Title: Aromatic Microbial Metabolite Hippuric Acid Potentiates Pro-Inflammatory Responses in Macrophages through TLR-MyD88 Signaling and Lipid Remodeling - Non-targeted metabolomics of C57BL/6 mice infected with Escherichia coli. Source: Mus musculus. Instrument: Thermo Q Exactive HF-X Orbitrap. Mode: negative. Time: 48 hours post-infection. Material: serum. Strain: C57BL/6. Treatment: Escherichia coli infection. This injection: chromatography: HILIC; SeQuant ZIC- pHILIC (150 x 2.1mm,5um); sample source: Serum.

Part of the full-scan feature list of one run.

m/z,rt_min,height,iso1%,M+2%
121.029,0.09,2.3e6,-,-
76.970,0.15,5.2e5,-,-
75.009,0.20,1.8e6,-,-
91.022,0.26,3.6e6,-,-
171.139,0.26,1.7e6,-,-
138.020,0.30,3.2e6,-,-
129.092,0.30,1.2e6,-,-
112.986,0.32,2.7e6,-,-
96.970,0.34,7.5e5,-,-
163.113,0.39,8.6e5,-,-
115.076,0.41,2.7e6,-,-
157.123,0.45,2.9e6,-,-
112.986,0.47,2.8e6,-,-
129.092,0.47,1.2e6,-,-
172.958,0.47,6.4e5,-,-
95.980,0.49,5.2e5,-,-
129.092,0.57,1.2e6,-,-
163.113,0.57,8.4e5,-,-
85.029,0.57,6.9e5,-,-
138.020,0.64,3.3e6,-,-
75.009,0.64,2.0e6,-,-
96.970,0.64,7.4e5,-,-
157.123,0.66,3.0e6,-,-
112.986,0.66,2.9e6,-,-
87.045,0.66,2.1e6,-,-
171.139,0.66,1.6e6,-,-
121.029,0.68,2.5e6,-,-
129.092,0.68,1.3e6,-,-
95.980,0.72,5.2e5,-,-
85.029,0.74,7.3e5,-,-
76.970,0.74,5.9e5,-,-
163.113,0.76,8.9e5,-,-
172.958,0.76,7.1e5,-,-
135.971,0.76,4.8e5,-,-
96.977,0.76,3.7e5,-,-
121.029,0.79,2.5e6,-,-
170.997,0.85,7.8e5,-,-
76.970,0.85,6.0e5,-,-
115.076,0.89,2.6e6,-,-
171.139,0.89,1.6e6,-,-
163.113,0.93,8.7e5,-,-
76.970,0.93,6.1e5,-,-
112.986,0.95,2.8e6,-,-
91.022,1.04,3.6e6,-,-
112.986,1.04,2.8e6,-,-
115.076,1.04,2.6e6,-,-
121.029,1.04,2.5e6,-,-
129.092,1.04,1.3e6,-,-
169.098,1.04,1.0e6,-,-
95.980,1.04,5.2e5,-,-
166.994,1.06,4.9e5,-,-
171.139,1.08,1.7e6,-,-
166.052,1.08,2.1e5,-,-
172.958,1.10,8.1e5,-,-
76.970,1.10,6.3e5,-,-
309.016,1.16,2.1e5,-,-
265.148,1.19,2.4e6,-,-
279.735,1.21,1.2e6,-,-
557.458,1.21,1.0e6,-,-
477.305,1.21,3.1e5,-,-
325.184,1.23,3.7e6,-,-
278.225,1.23,2.9e6,40,-
266.225,1.23,2.1e6,-,-
288.238,1.23,1.7e6,39,-
473.283,1.23,1.5e6,-,-
489.278,1.23,1.3e6,-,-
388.253,1.23,1.3e6,-,-
238.194,1.23,1.3e6,-,-
236.178,1.23,1.2e6,-,-
264.210,1.23,1.2e6,-,-
252.210,1.23,1.0e6,-,-
224.178,1.23,1.0e6,-,-
289.246,1.23,1.0e6,-,-
501.395,1.23,8.6e5,-,-
296.236,1.23,8.5e5,-,-
533.458,1.23,8.4e5,-,-
262.194,1.23,6.1e5,-,-
503.411,1.23,5.7e5,-,-
274.223,1.23,5.1e5,-,-
577.485,1.23,4.0e5,-,-
311.169,1.25,3.8e6,-,-
885.552,1.25,3.7e6,65,-
339.200,1.25,2.4e6,11,-
250.194,1.25,1.9e6,42,-
222.163,1.25,1.3e6,-,-
315.137,1.25,1.2e6,-,-
627.500,1.25,9.6e5,-,-
477.396,1.25,7.1e5,-,-
513.275,1.27,1.3e6,-,-
857.521,1.27,1.1e6,-,-
386.237,1.27,8.3e5,-,-
209.155,1.27,7.0e5,-,-
355.264,1.29,3.2e6,-,-
357.280,1.29,2.9e6,-,-
81.809,1.29,2.5e6,-,-
265.217,1.29,2.4e6,-,-
81.810,1.29,2.4e6,-,-
70.061,1.29,2.0e6,-,-
279.881,1.29,1.8e6,-,-
70.817,1.29,1.6e6,-,-
